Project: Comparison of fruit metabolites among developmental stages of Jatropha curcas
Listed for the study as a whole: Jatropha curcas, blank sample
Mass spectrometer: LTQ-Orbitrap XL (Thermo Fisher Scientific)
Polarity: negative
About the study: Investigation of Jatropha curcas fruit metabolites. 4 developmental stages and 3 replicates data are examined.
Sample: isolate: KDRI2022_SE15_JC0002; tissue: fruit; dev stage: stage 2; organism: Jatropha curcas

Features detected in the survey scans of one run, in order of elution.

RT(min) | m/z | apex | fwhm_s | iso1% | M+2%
20.80 | 1058.077 | 1.9e5 | 23 | 81 | -
20.80 | 990.070 | 1.9e5 | 13 | 87 | -
20.80 | 1147.575 | 1.6e5 | 13 | 211 | -
20.80 | 1129.062 | 1.6e5 | 23 | - | -
20.80 | 321.025 | 1.5e5 | 21 | - | -
20.83 | 535.108 | 5.3e5 | 9 | 24 | -
20.83 | 542.033 | 3.8e5 | 13 | 9 | -
20.83 | 543.022 | 2.3e5 | 14 | 53 | -
20.83 | 605.041 | 2.2e5 | 13 | 43 | -
20.83 | 692.023 | 1.7e5 | 13 | 67 | -
20.83 | 838.211 | 1.5e5 | 7 | - | -
20.83 | 555.022 | 1.4e5 | 11 | 76 | -
20.83 | 542.022 | 1.1e5 | 13 | - | -
20.83 | 755.239 | 1.1e5 | 7 | - | -
20.83 | 756.593 | 1.0e5 | 13 | 55 | -
20.86 | 937.203 | 5.6e5 | 9 | 38 | -
20.86 | 484.039 | 3.3e5 | 12 | 54 | -
20.86 | 1389.132 | 3.2e5 | 7 | 101 | -
20.86 | 337.092 | 1.6e5 | 12 | - | -
20.86 | 643.038 | 1.3e5 | 14 | 55 | -
20.89 | 327.051 | 1.0e6 | 11 | 14 | -
20.89 | 969.085 | 8.6e5 | 7 | 50 | -
20.89 | 941.198 | 4.4e5 | 7 | - | -
20.89 | 510.088 | 3.4e5 | 11 | - | -
20.89 | 357.061 | 3.0e5 | 11 | 18 | -
20.89 | 785.192 | 2.1e5 | 7 | - | -
20.89 | 931.169 | 1.8e5 | 7 | - | -
20.89 | 1254.689 | 1.7e5 | 7 | - | -
20.89 | 671.055 | 1.5e5 | 9 | - | -
20.89 | 1281.121 | 1.1e5 | 9 | 155 | -
20.89 | 537.088 | 1.1e5 | 9 | - | -
20.89 | 769.125 | 1.1e5 | 9 | - | -
20.89 | 976.092 | 1.0e5 | 13 | 101 | -
20.92 | 393.046 | 6.8e5 | 11 | 31 | -
20.92 | 1415.168 | 4.4e5 | 9 | 73 | 53
20.92 | 819.198 | 3.6e5 | 7 | 46 | -
20.92 | 1290.124 | 1.3e5 | 7 | 130 | -
20.95 | 371.098 | 8.2e5 | 9 | 17 | -
20.95 | 1397.156 | 2.2e5 | 9 | 71 | -
20.95 | 1048.064 | 1.9e5 | 18 | 63 | -
20.95 | 447.075 | 1.2e5 | 9 | 39 | -
20.98 | 479.082 | 5.1e5 | 9 | 21 | -
20.98 | 742.285 | 4.4e5 | 9 | 33 | -
20.98 | 429.153 | 3.5e5 | 9 | - | -
20.98 | 613.145 | 2.7e5 | 9 | - | -
20.98 | 615.142 | 1.5e5 | 9 | - | -
20.98 | 1182.112 | 1.5e5 | 9 | 98 | -
20.98 | 1155.154 | 1.2e5 | 7 | 86 | -
20.98 | 905.177 | 1.0e5 | 7 | - | -
20.98 | 1191.118 | 1.0e5 | 12 | 85 | -
21.01 | 1066.076 | 9.1e5 | 16 | 99 | -
21.01 | 587.140 | 1.3e5 | 9 | - | -
21.04 | 661.049 | 9.0e5 | 9 | 49 | -
21.04 | 1323.106 | 4.7e5 | 11 | 66 | 28
21.04 | 451.022 | 4.6e5 | 27 | 31 | -
21.04 | 652.044 | 4.1e5 | 11 | 52 | -
21.04 | 166.998 | 3.0e5 | 30 | - | -
21.04 | 1136.081 | 2.0e5 | 9 | 85 | -
21.04 | 501.018 | 1.8e5 | 41 | 50 | -
21.04 | 1057.071 | 1.8e5 | 21 | 110 | -
21.04 | 684.052 | 1.5e5 | 11 | 43 | -
21.04 | 645.239 | 1.4e5 | 11 | - | -
21.04 | 949.010 | 1.2e5 | 16 | - | -
21.07 | 1145.087 | 4.8e5 | 11 | 115 | -
21.07 | 456.014 | 2.7e5 | 30 | 47 | -
21.07 | 593.014 | 2.7e5 | 30 | 61 | -
21.07 | 484.534 | 2.3e5 | 27 | - | -
21.07 | 476.041 | 2.1e5 | 11 | 55 | -
21.07 | 1317.180 | 2.0e5 | 41 | - | -
21.07 | 617.114 | 1.4e5 | 13 | 33 | -
21.07 | 492.013 | 1.3e5 | 23 | - | -
21.07 | 358.198 | 1.3e5 | 5 | - | -
21.07 | 573.061 | 1.0e5 | 27 | 75 | -
21.10 | 1141.621 | 2.1e5 | 27 | 72 | -
21.10 | 1398.071 | 2.0e5 | 14 | - | -
21.10 | 1435.604 | 1.6e5 | 32 | - | -
21.10 | 584.510 | 1.1e5 | 23 | 50 | -
21.13 | 965.089 | 1.0e6 | 11 | 45 | -
21.13 | 377.181 | 3.4e5 | 7 | - | -
21.13 | 391.160 | 2.6e5 | 11 | - | -
21.13 | 495.150 | 2.6e5 | 7 | - | -
21.13 | 506.033 | 2.4e5 | 30 | 20 | -
21.13 | 925.094 | 2.2e5 | 41 | - | -
21.13 | 433.171 | 1.2e5 | 7 | - | -
21.13 | 1444.608 | 1.1e5 | 14 | - | -
21.16 | 484.033 | 9.9e5 | 30 | - | -
21.16 | 1417.088 | 1.7e5 | 21 | - | -
21.16 | 1406.077 | 1.4e5 | 19 | - | -
21.16 | 1335.108 | 1.4e5 | 9 | - | -
21.16 | 493.228 | 1.3e5 | 9 | - | -
21.19 | 1343.109 | 3.4e5 | 9 | 101 | -
21.19 | 823.075 | 3.3e5 | 9 | 38 | 32
21.19 | 463.217 | 2.7e5 | 9 | - | -
21.19 | 877.083 | 2.7e5 | 14 | 80 | -
21.19 | 1142.124 | 1.8e5 | 30 | 40 | -
21.19 | 1136.207 | 1.6e5 | 9 | 48 | -
21.22 | 1352.115 | 4.8e5 | 9 | 93 | -
21.22 | 967.034 | 3.0e5 | 28 | - | -
21.22 | 1361.120 | 2.1e5 | 12 | 159 | -
21.22 | 983.098 | 1.5e5 | 10 | - | -
21.22 | 627.156 | 1.1e5 | 7 | - | -
21.25 | 300.999 | 1.5e5 | 55 | - | -
21.25 | 298.983 | 1.3e5 | 28 | - | -
21.25 | 466.524 | 1.3e5 | 12 | - | -
21.25 | 1397.066 | 1.2e5 | 32 | - | -
21.25 | 967.124 | 1.1e5 | 38 | - | -
21.25 | 511.238 | 1.1e5 | 10 | - | -
21.27 | 1415.084 | 5.0e5 | 23 | 120 | -
21.27 | 937.094 | 4.9e5 | 10 | 51 | 21
21.27 | 539.249 | 2.6e5 | 9 | - | -
21.27 | 468.043 | 2.5e5 | 10 | 57 | -
21.27 | 967.009 | 1.2e5 | 28 | 55 | -
21.27 | 930.998 | 1.0e5 | 21 | - | -
21.27 | 491.046 | 1.0e5 | 12 | - | -
21.30 | 1424.089 | 7.3e5 | 23 | 146 | -
21.30 | 949.559 | 7.1e5 | 21 | 27 | -
21.30 | 1442.098 | 4.7e5 | 25 | 144 | -
21.30 | 1316.177 | 3.4e5 | 39 | - | -
21.30 | 451.524 | 1.8e5 | 28 | - | -
21.30 | 657.585 | 1.6e5 | 30 | 32 | -
21.30 | 1407.080 | 1.6e5 | 12 | 85 | -
21.30 | 1451.103 | 1.5e5 | 27 | 139 | -
21.30 | 506.534 | 1.4e5 | 28 | - | -
21.30 | 1190.037 | 1.2e5 | 12 | - | -
21.30 | 913.018 | 1.0e5 | 25 | - | -
21.30 | 1283.755 | 1.0e5 | 16 | 92 | -
21.30 | 1030.063 | 1.0e5 | 38 | - | -
21.33 | 584.009 | 1.7e5 | 35 | 59 | -
21.33 | 1132.617 | 1.5e5 | 20 | 112 | -
21.33 | 940.050 | 1.2e5 | 27 | 75 | -
21.33 | 1318.182 | 1.2e5 | 30 | - | -
21.33 | 1284.089 | 1.1e5 | 14 | - | -
21.33 | 1284.425 | 1.1e5 | 28 | - | -
21.33 | 527.233 | 1.0e5 | 7 | - | -
21.33 | 394.049 | 1.0e5 | 7 | - | -
21.36 | 1111.110 | 3.4e5 | 11 | 53 | 23
21.36 | 555.051 | 3.1e5 | 9 | 50 | -
21.36 | 1406.582 | 1.9e5 | 25 | - | -
21.36 | 967.023 | 1.6e5 | 23 | 35 | -
21.36 | 913.032 | 1.6e5 | 32 | - | -
21.36 | 1397.570 | 1.5e5 | 32 | 99 | -
21.39 | 1003.044 | 3.2e5 | 38 | 53 | 34
21.39 | 1448.133 | 1.0e5 | 7 | - | -
21.42 | 511.108 | 9.4e5 | 9 | 26 | -
21.42 | 1212.123 | 6.9e5 | 9 | 116 | -
21.42 | 838.212 | 4.3e5 | 9 | 48 | -
21.42 | 1203.118 | 2.8e5 | 9 | 103 | -
21.42 | 979.212 | 2.6e5 | 9 | 40 | -
21.42 | 525.079 | 2.2e5 | 9 | - | -
21.42 | 949.021 | 1.4e5 | 32 | - | -
21.42 | 1194.109 | 1.3e5 | 11 | 73 | -
21.42 | 1457.177 | 1.3e5 | 9 | 99 | 34
21.42 | 853.091 | 1.3e5 | 14 | 45 | -
21.42 | 926.097 | 1.2e5 | 33 | - | -
21.42 | 1182.111 | 1.2e5 | 11 | 118 | -
21.42 | 1453.464 | 1.0e5 | 9 | - | -
21.45 | 709.072 | 3.0e5 | 11 | 32 | 60
21.45 | 1311.131 | 2.2e5 | 9 | 101 | -
21.45 | 1187.037 | 1.9e5 | 38 | 61 | 80
21.48 | 967.110 | 2.0e5 | 41 | 36 | -
21.48 | 153.019 | 1.2e5 | 18 | - | -
21.48 | 1312.636 | 1.1e5 | 11 | - | -
21.51 | 595.165 | 1.0e6 | 15 | 32 | 6
21.51 | 1066.075 | 7.4e5 | 13 | 106 | -
21.51 | 1029.104 | 6.8e5 | 18 | 46 | 17
21.51 | 573.032 | 3.0e5 | 24 | 70 | -
21.51 | 1048.066 | 1.1e5 | 15 | 125 | -
21.51 | 853.592 | 1.0e5 | 34 | - | -
21.54 | 539.248 | 5.8e5 | 9 | 33 | -
21.54 | 564.027 | 3.9e5 | 16 | 51 | -
21.54 | 1057.070 | 3.4e5 | 13 | 110 | -
21.54 | 1165.585 | 3.0e5 | 9 | 28 | -
21.54 | 1147.073 | 2.9e5 | 15 | 74 | 23
21.54 | 1129.059 | 2.6e5 | 13 | 70 | 24
21.54 | 1201.060 | 1.9e5 | 13 | 43 | 48
21.54 | 600.026 | 1.1e5 | 18 | - | -
21.57 | 981.083 | 4.8e5 | 18 | 41 | -
21.57 | 645.239 | 1.7e5 | 11 | - | -
21.57 | 490.038 | 1.2e5 | 20 | - | -
21.61 | 509.223 | 9.4e5 | 9 | 24 | -
21.61 | 869.346 | 3.8e5 | 9 | 55 | -
21.61 | 441.082 | 2.2e5 | 9 | - | -
21.61 | 551.038 | 2.0e5 | 24 | 27 | -
21.61 | 960.078 | 1.5e5 | 7 | 91 | -
21.61 | 365.145 | 1.2e5 | 11 | - | -
21.61 | 463.217 | 1.2e5 | 7 | - | -
21.61 | 373.150 | 1.2e5 | 9 | - | -
21.61 | 831.088 | 1.2e5 | 15 | - | -
21.61 | 823.340 | 1.1e5 | 7 | - | -
21.64 | 391.160 | 4.5e5 | 11 | 21 | -
21.64 | 297.061 | 2.6e5 | 7 | - | -
21.64 | 603.134 | 2.2e5 | 13 | - | -
21.64 | 698.214 | 1.8e5 | 25 | - | -
21.64 | 454.046 | 1.6e5 | 11 | 42 | -
21.67 | 385.113 | 9.4e5 | 9 | 14 | -
21.67 | 321.025 | 4.3e5 | 23 | 12 | -
21.67 | 377.181 | 1.8e5 | 11 | - | -
21.67 | 442.925 | 1.4e5 | 25 | - | -
21.67 | 889.181 | 1.1e5 | 11 | - | -
21.70 | 207.059 | 9.1e5 | 27 | 10 | 7
21.70 | 568.070 | 6.9e5 | 27 | 21 | 59
21.70 | 793.329 | 5.7e5 | 9 | 43 | -
21.70 | 440.927 | 2.8e5 | 23 | - | -
21.70 | 951.074 | 2.4e5 | 17 | 56 | -
21.70 | 221.045 | 2.0e5 | 11 | - | -
21.70 | 1142.439 | 2.0e5 | 7 | 84 | -
21.70 | 1448.787 | 1.7e5 | 21 | - | -
21.70 | 829.306 | 1.7e5 | 11 | - | -
21.70 | 1147.690 | 1.4e5 | 27 | 29 | -
21.70 | 127.076 | 1.2e5 | 18 | - | -
21.70 | 1013.299 | 1.2e5 | 11 | - | -
21.70 | 1035.075 | 1.2e5 | 14 | 60 | -
21.70 | 387.092 | 1.2e5 | 7 | - | -
21.70 | 551.540 | 1.2e5 | 25 | 46 | -
21.70 | 962.497 | 1.1e5 | 20 | 56 | -
21.73 | 225.113 | 9.3e5 | 13 | 10 | -
21.73 | 697.210 | 6.2e5 | 23 | - | -
21.73 | 171.066 | 5.7e5 | 16 | - | -
21.73 | 304.112 | 1.7e5 | 23 | - | -
21.73 | 384.078 | 1.2e5 | 21 | - | -
21.73 | 597.181 | 1.2e5 | 7 | - | -
21.76 | 528.164 | 3.0e5 | 25 | - | -
21.76 | 399.025 | 1.7e5 | 25 | - | -
21.76 | 215.032 | 1.5e5 | 21 | - | -
21.76 | 395.110 | 1.4e5 | 22 | - | -
21.76 | 965.087 | 1.4e5 | 9 | 34 | -
21.79 | 641.113 | 7.7e5 | 9 | 32 | -
21.79 | 623.160 | 2.4e5 | 12 | 26 | -
21.79 | 194.988 | 1.6e5 | 25 | - | -
21.79 | 1179.100 | 1.4e5 | 23 | 89 | -
21.79 | 243.123 | 1.3e5 | 8 | - | -
21.79 | 1449.792 | 1.2e5 | 23 | 54 | -
21.79 | 1035.577 | 1.2e5 | 20 | 33 | -
21.79 | 567.171 | 1.1e5 | 10 | - | -
21.82 | 599.103 | 4.6e5 | 9 | 35 | -
21.82 | 307.139 | 4.3e5 | 9 | - | -
21.82 | 589.046 | 1.2e5 | 21 | 47 | -
21.85 | 903.330 | 1.0e6 | 7 | 47 | 17
21.85 | 239.092 | 8.0e5 | 8 | 13 | -
21.85 | 942.259 | 4.6e5 | 7 | 39 | -
21.85 | 857.324 | 3.1e5 | 8 | 44 | -
21.85 | 629.126 | 2.6e5 | 10 | - | -
21.85 | 813.119 | 2.2e5 | 8 | 45 | -
21.85 | 656.145 | 1.4e5 | 7 | - | -
21.85 | 1133.093 | 1.3e5 | 16 | 40 | -
21.85 | 473.035 | 1.2e5 | 12 | - | -
21.85 | 544.048 | 1.2e5 | 12 | - | -
21.87 | 519.113 | 5.1e5 | 8 | 24 | -
21.87 | 477.139 | 1.7e5 | 9 | - | -
21.87 | 1121.094 | 1.4e5 | 23 | - | -
21.87 | 1181.296 | 1.3e5 | 6 | 84 | -
21.87 | 592.253 | 1.2e5 | 20 | 33 | -
21.87 | 462.043 | 1.1e5 | 24 | 45 | -
21.90 | 1025.254 | 6.7e5 | 8 | 53 | 24
21.90 | 936.248 | 2.6e5 | 8 | 39 | -
21.90 | 623.116 | 2.3e5 | 8 | 32 | -
21.90 | 453.197 | 2.2e5 | 9 | - | -
21.90 | 671.197 | 2.1e5 | 8 | - | -
21.90 | 766.129 | 2.0e5 | 11 | 92 | -
21.90 | 650.135 | 1.6e5 | 10 | - | -
21.90 | 565.119 | 1.3e5 | 13 | - | -
21.93 | 1019.244 | 7.6e5 | 6 | 61 | 15
21.93 | 651.066 | 6.7e5 | 9 | 35 | 65
21.93 | 433.103 | 5.4e5 | 9 | - | -
21.93 | 467.074 | 4.3e5 | 11 | 23 | 35
21.93 | 953.306 | 2.3e5 | 6 | - | -
21.93 | 657.218 | 2.0e5 | 8 | - | -
21.93 | 751.113 | 1.8e5 | 8 | 38 | -
21.93 | 982.683 | 1.8e5 | 8 | - | -
21.95 | 873.320 | 8.6e5 | 8 | 41 | -
21.95 | 477.103 | 5.3e5 | 9 | - | -
21.95 | 1117.208 | 4.7e5 | 8 | 118 | -
21.95 | 979.176 | 2.1e5 | 6 | 75 | -
21.95 | 899.179 | 1.9e5 | 8 | 39 | -
21.95 | 393.046 | 1.8e5 | 12 | 40 | -
21.95 | 827.313 | 1.7e5 | 9 | 43 | -
21.95 | 1259.418 | 1.7e5 | 6 | - | -
21.95 | 1212.311 | 1.6e5 | 8 | 79 | -
21.95 | 1100.267 | 1.5e5 | 4 | - | -
21.95 | 730.155 | 1.5e5 | 9 | 86 | -
21.95 | 431.081 | 1.3e5 | 8 | - | -
21.95 | 1049.255 | 1.3e5 | 8 | 71 | -
21.98 | 1371.214 | 9.0e5 | 8 | 85 | 27
21.98 | 1371.716 | 4.2e5 | 6 | 185 | -
21.98 | 487.039 | 3.6e5 | 12 | 56 | -
21.98 | 883.211 | 2.4e5 | 8 | 88 | -
21.98 | 703.092 | 1.8e5 | 9 | 69 | -
21.98 | 533.186 | 1.5e5 | 8 | - | -
21.98 | 1378.202 | 1.3e5 | 12 | 102 | -
21.98 | 859.658 | 1.1e5 | 7 | 99 | -
21.98 | 1160.136 | 1.1e5 | 12 | - | -
21.98 | 1233.181 | 1.1e5 | 7 | 83 | -
21.98 | 1029.596 | 1.0e5 | 7 | - | -
22.00 | 643.605 | 5.8e5 | 10 | 68 | -
22.00 | 1162.151 | 4.5e5 | 7 | 104 | -
22.00 | 579.035 | 3.3e5 | 10 | 41 | -
22.00 | 1409.165 | 2.2e5 | 6 | 117 | -
22.00 | 975.085 | 1.3e5 | 7 | - | -
22.00 | 617.077 | 1.1e5 | 10 | - | -
22.02 | 692.093 | 7.8e5 | 12 | 68 | -
22.02 | 946.099 | 5.0e5 | 9 | 110 | -
22.02 | 769.088 | 2.4e5 | 9 | 38 | -
22.02 | 1416.155 | 2.0e5 | 6 | 82 | -
22.02 | 1153.147 | 1.6e5 | 14 | 135 | -
22.02 | 1407.651 | 1.4e5 | 6 | - | -
22.02 | 391.160 | 1.2e5 | 14 | - | -
22.02 | 937.098 | 1.2e5 | 9 | 120 | -
22.02 | 701.164 | 1.1e5 | 6 | 57 | -
22.02 | 1417.661 | 1.0e5 | 6 | - | -
22.05 | 458.030 | 4.0e5 | 9 | 45 | -
22.05 | 453.038 | 3.2e5 | 8 | 69 | -
22.05 | 650.595 | 2.8e5 | 9 | 62 | -
22.05 | 1423.146 | 2.5e5 | 6 | 138 | -
22.05 | 166.998 | 2.5e5 | 10 | - | -
22.05 | 586.070 | 1.5e5 | 9 | 42 | -
22.07 | 953.590 | 5.3e5 | 8 | 25 | -
22.07 | 1430.135 | 3.0e5 | 6 | 124 | -
22.07 | 494.029 | 2.3e5 | 8 | 34 | -
22.07 | 586.025 | 2.0e5 | 8 | 39 | -
22.07 | 1160.639 | 1.3e5 | 14 | - | -
22.10 | 989.065 | 3.1e5 | 15 | 51 | 38
22.10 | 491.046 | 1.2e5 | 11 | - | -
22.10 | 1302.198 | 1.1e5 | 20 | 69 | -
22.12 | 1169.141 | 5.4e5 | 11 | 96 | -
22.12 | 953.024 | 1.1e5 | 15 | - | -
22.15 | 908.146 | 7.1e5 | 9 | 80 | -
22.15 | 1385.193 | 5.8e5 | 11 | 88 | 29
22.15 | 1385.694 | 4.7e5 | 9 | 110 | -
22.15 | 431.084 | 2.1e5 | 12 | 37 | -
22.15 | 1333.761 | 1.2e5 | 6 | - | -
22.15 | 431.070 | 1.1e5 | 8 | - | -
22.18 | 311.056 | 1.0e6 | 11 | 14 | -
22.18 | 863.704 | 9.8e5 | 6 | 24 | -
22.18 | 1295.308 | 6.3e5 | 8 | 96 | 34
22.18 | 1124.198 | 6.2e5 | 9 | 122 | -
22.18 | 1079.255 | 6.2e5 | 6 | 126 | -
22.18 | 1340.250 | 5.1e5 | 6 | 148 | -
22.18 | 647.150 | 4.9e5 | 6 | 81 | -
22.18 | 1295.808 | 4.5e5 | 6 | 134 | -
22.18 | 341.066 | 3.9e5 | 11 | 18 | -
22.18 | 1212.312 | 3.1e5 | 9 | 63 | -
22.18 | 494.093 | 2.6e5 | 11 | 30 | -
22.18 | 899.179 | 2.3e5 | 9 | 41 | -
22.18 | 1117.711 | 2.2e5 | 6 | - | -
22.18 | 1083.172 | 1.7e5 | 9 | 65 | 58
22.18 | 1115.191 | 1.6e5 | 8 | 87 | -
22.20 | 1117.099 | 2.2e5 | 17 | 56 | -
22.20 | 431.118 | 1.1e5 | 12 | - | -
22.20 | 521.093 | 1.1e5 | 16 | - | -
22.23 | 500.271 | 2.1e5 | 9 | - | -
22.23 | 499.085 | 1.2e5 | 14 | - | -
22.25 | 441.197 | 2.9e5 | 8 | - | -
22.28 | 963.071 | 2.5e5 | 12 | 43 | -
22.28 | 602.114 | 1.6e5 | 10 | - | -
22.31 | 981.083 | 7.7e5 | 13 | 43 | 11
22.31 | 559.035 | 3.5e5 | 12 | 51 | -
22.31 | 1119.078 | 2.7e5 | 27 | 57 | -
22.31 | 490.038 | 1.6e5 | 13 | 47 | -
22.34 | 1011.093 | 5.3e5 | 31 | 52 | -
22.34 | 599.066 | 1.9e5 | 41 | 24 | -
22.34 | 580.041 | 1.1e5 | 35 | - | -
22.36 | 543.040 | 8.5e5 | 26 | 58 | -
22.36 | 1161.088 | 1.9e5 | 30 | 53 | -
22.36 | 474.025 | 1.6e5 | 17 | - | -
22.39 | 657.345 | 5.0e5 | 9 | 30 | -
22.39 | 407.191 | 4.8e5 | 9 | 19 | -
22.39 | 1101.067 | 3.5e5 | 12 | 49 | -
22.39 | 601.118 | 2.8e5 | 16 | 32 | -
22.39 | 756.300 | 2.7e5 | 9 | 33 | -
22.39 | 395.191 | 2.3e5 | 11 | 29 | -
22.39 | 643.056 | 2.2e5 | 11 | - | -
22.39 | 443.168 | 1.8e5 | 9 | - | -
22.39 | 1107.104 | 1.6e5 | 26 | 30 | -
22.39 | 627.160 | 1.5e5 | 9 | - | -
22.39 | 550.030 | 1.5e5 | 12 | 51 | -
22.39 | 582.038 | 1.4e5 | 27 | 66 | -
22.39 | 377.181 | 1.3e5 | 9 | - | -
22.42 | 589.547 | 1.7e5 | 30 | - | -
22.42 | 549.254 | 1.2e5 | 11 | - | -
22.42 | 726.600 | 1.0e5 | 23 | - | -
22.45 | 321.097 | 6.8e5 | 9 | 16 | -
22.45 | 544.043 | 1.9e5 | 23 | - | -
22.45 | 393.045 | 1.8e5 | 19 | 46 | -
22.48 | 553.048 | 1.1e5 | 26 | - | -
22.51 | 413.144 | 4.8e5 | 9 | 17 | -
22.51 | 796.201 | 3.3e5 | 9 | 37 | -
22.51 | 1016.127 | 3.0e5 | 32 | - | -
22.51 | 531.243 | 2.6e5 | 11 | 22 | -
22.51 | 895.192 | 2.5e5 | 7 | - | -
22.51 | 483.069 | 2.1e5 | 9 | - | -
22.51 | 667.061 | 1.9e5 | 9 | 38 | 67
22.51 | 510.087 | 1.2e5 | 9 | - | -
22.54 | 599.102 | 4.5e5 | 9 | 29 | -
22.54 | 335.040 | 4.2e5 | 12 | 13 | -
22.54 | 435.128 | 1.7e5 | 7 | - | -
22.54 | 812.195 | 1.3e5 | 9 | 39 | -
22.54 | 261.003 | 1.0e5 | 16 | - | -
22.57 | 119.035 | 3.0e5 | 108 | - | -
22.57 | 589.046 | 2.4e5 | 23 | - | -
22.57 | 551.038 | 1.4e5 | 12 | - | -
